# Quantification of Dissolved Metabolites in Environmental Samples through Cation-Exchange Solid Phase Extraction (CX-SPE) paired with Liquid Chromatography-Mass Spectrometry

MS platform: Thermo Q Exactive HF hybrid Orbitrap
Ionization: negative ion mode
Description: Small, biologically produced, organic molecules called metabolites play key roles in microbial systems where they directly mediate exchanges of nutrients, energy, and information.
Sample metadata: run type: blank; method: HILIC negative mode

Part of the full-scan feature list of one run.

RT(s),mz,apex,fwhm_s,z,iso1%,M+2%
1234,100.039,1.5e5,247,-,-,-
1234,76.003,1.1e5,15,-,-,-
1234,84.044,5.2e4,15,-,-,-
1235,146.965,7.1e4,67,-,-,-
1239,61.003,1.0e5,6,-,-,-
1240,188.939,3.1e5,375,-,-,-
1242,189.078,3.5e5,54,-,-,-
1242,160.051,3.2e5,13,-,-,-
1242,161.046,3.0e5,12,-,-,-
1242,144.056,2.7e5,59,-,-,-
1242,173.047,2.7e5,91,-,-,-
1242,172.063,2.4e5,12,-,-,-
1242,139.051,1.9e5,55,-,-,-
1242,135.056,1.7e5,51,-,-,-
1242,193.073,1.6e5,27,-,-,-
1242,191.057,1.5e5,27,-,-,-
1242,158.047,1.4e5,19,-,-,-
1242,117.020,1.2e5,7,-,-,-
1242,160.062,1.1e5,86,-,-,-
1242,203.094,1.1e5,34,-,-,-
1242,162.078,1.1e5,9,-,-,-
1242,196.063,1.0e5,10,-,-,-
1242,135.067,1.0e5,43,-,-,-
1242,207.089,9.7e4,5,-,-,-
1242,172.051,9.4e4,5,-,-,-
1242,199.062,9.1e4,44,-,-,-
1242,155.036,8.6e4,10,-,-,-
1242,226.074,8.3e4,13,-,-,-
1242,188.094,6.5e4,18,-,-,-
1242,108.032,5.8e4,26,-,-,-
1242,132.039,5.8e4,5,-,-,-
1242,61.036,5.7e4,23,-,-,-
1242,234.100,5.3e4,57,-,-,-
1242,231.089,5.3e4,21,-,-,-
1243,162.067,3.9e5,126,-,-,-
1243,149.046,3.3e5,53,-,-,-
1243,96.976,3.2e5,32,-,-,-
1243,187.062,3.0e5,53,1,9,-
1243,111.055,2.9e5,138,-,-,-
1243,138.067,2.8e5,52,-,-,-
1243,177.078,2.6e5,127,1,13,-
1243,202.073,2.6e5,52,-,-,-
1243,166.062,2.2e5,56,-,-,-
1243,198.078,1.9e5,70,-,-,-
1243,94.029,1.8e5,56,-,-,-
1243,201.078,1.8e5,52,-,-,-
1243,140.046,1.7e5,28,-,-,-
1243,127.050,1.6e5,57,-,-,-
1243,184.063,1.5e5,45,-,-,-
1243,134.072,1.5e5,26,-,-,-
1243,228.089,1.4e5,86,-,-,-
1243,179.057,1.4e5,12,-,-,-
1243,188.058,1.4e5,70,-,-,-
1243,137.046,1.0e5,37,-,-,-
1243,176.057,9.2e4,10,-,-,-
1243,243.100,8.5e4,11,-,-,-
1243,219.089,8.3e4,19,-,-,-
1243,232.084,8.1e4,9,-,-,-
1243,158.072,7.9e4,9,-,-,-
1243,203.057,7.8e4,11,-,-,-
1243,114.935,7.6e4,32,-,-,-
1243,241.085,7.5e4,11,-,-,-
1243,94.040,7.2e4,6,-,-,-
1243,237.090,6.7e4,11,-,-,-
1243,125.899,6.2e4,40,-,-,-
1243,141.066,6.2e4,25,-,-,-
1243,192.078,5.8e4,5,-,-,-
1243,119.044,5.0e4,19,-,-,-
1243,146.046,4.6e4,8,-,-,-
1243,119.048,4.6e4,54,-,-,-
1244,334.897,2.4e5,184,-,-,-
1245,180.926,4.9e4,97,-,-,-
1248,255.101,6.2e4,38,-,-,-
1249,101.060,3.3e5,128,-,-,-
1249,226.054,2.3e5,543,-,-,-
1249,61.998,6.5e4,12,-,-,-
1250,350.871,5.7e4,30,-,-,-
1250,156.943,5.5e4,78,-,-,-
1251,244.906,9.1e4,154,-,-,-
1252,294.904,2.9e5,228,-,-,-
1252,214.081,1.4e5,133,-,-,-
1252,178.934,4.9e4,125,-,-,-
1255,114.935,7.3e4,5,-,-,-
1256,84.008,9.8e4,262,-,-,-
1257,116.959,5.8e4,218,-,-,-
1258,90.970,1.6e5,219,-,-,-
1259,158.055,4.6e4,108,-,-,-
1261,205.487,3.3e5,24,2,24,-
1264,61.115,1.7e5,15,-,-,-
1266,61.001,2.4e5,6,-,-,-
1266,330.872,9.8e4,99,-,-,-
1268,114.935,8.2e4,8,-,-,-
1268,310.879,7.7e4,98,-,-,-
1268,416.843,5.1e4,59,-,-,-
1272,195.660,9.2e4,28,-,-,-
1275,61.017,1.3e5,5,-,-,-
1279,137.046,1.0e5,18,-,-,-
1279,440.862,8.7e4,88,-,-,-
1279,92.032,8.7e4,52,-,-,-
1279,61.998,5.4e4,15,-,-,-
1279,102.055,5.3e4,142,-,-,-
1279,218.105,5.0e4,26,-,-,-
1280,400.869,1.8e5,133,-,-,-
1280,214.082,1.1e5,13,-,-,-
1280,114.935,8.3e4,19,-,-,-
1280,370.864,6.4e4,22,-,-,-
1280,61.027,6.4e4,11,-,-,-
1280,61.036,5.0e4,41,-,-,-
1281,84.990,6.4e4,50,-,-,-
1282,293.994,6.0e4,29,-,-,-
1283,109.941,8.4e4,70,-,-,-
1283,215.094,6.5e4,17,-,-,-
1283,139.062,4.6e4,49,-,-,-
1284,347.887,5.0e4,51,-,-,-
1286,61.001,3.7e5,37,-,-,-
1287,123.038,5.3e4,55,-,-,-
1288,115.076,1.6e5,426,-,-,-
1289,268.925,1.4e5,185,-,-,-
1290,134.865,4.6e4,18,-,-,-
1291,101.035,1.0e5,25,-,-,-
1292,115.050,6.7e4,80,-,-,-
1293,106.016,9.7e4,6,-,-,-
1294,85.003,3.8e5,5,-,-,-
1294,100.003,3.3e5,5,-,-,-
1294,94.004,3.3e5,5,-,-,-
1294,114.019,2.9e5,22,-,-,-
1294,113.035,2.7e5,28,-,-,-
1294,84.008,2.5e5,4,-,-,-
1294,87.008,1.8e5,6,-,-,-
1294,98.035,1.5e5,46,-,-,-
1294,79.029,1.3e5,7,-,-,-
1294,115.014,1.2e5,5,-,-,-
1294,88.003,1.0e5,5,-,-,-
1294,96.019,7.8e4,7,-,-,-
1294,71.013,6.9e4,13,-,-,-
1294,121.999,6.8e4,6,-,-,-
1294,103.003,6.4e4,4,-,-,-
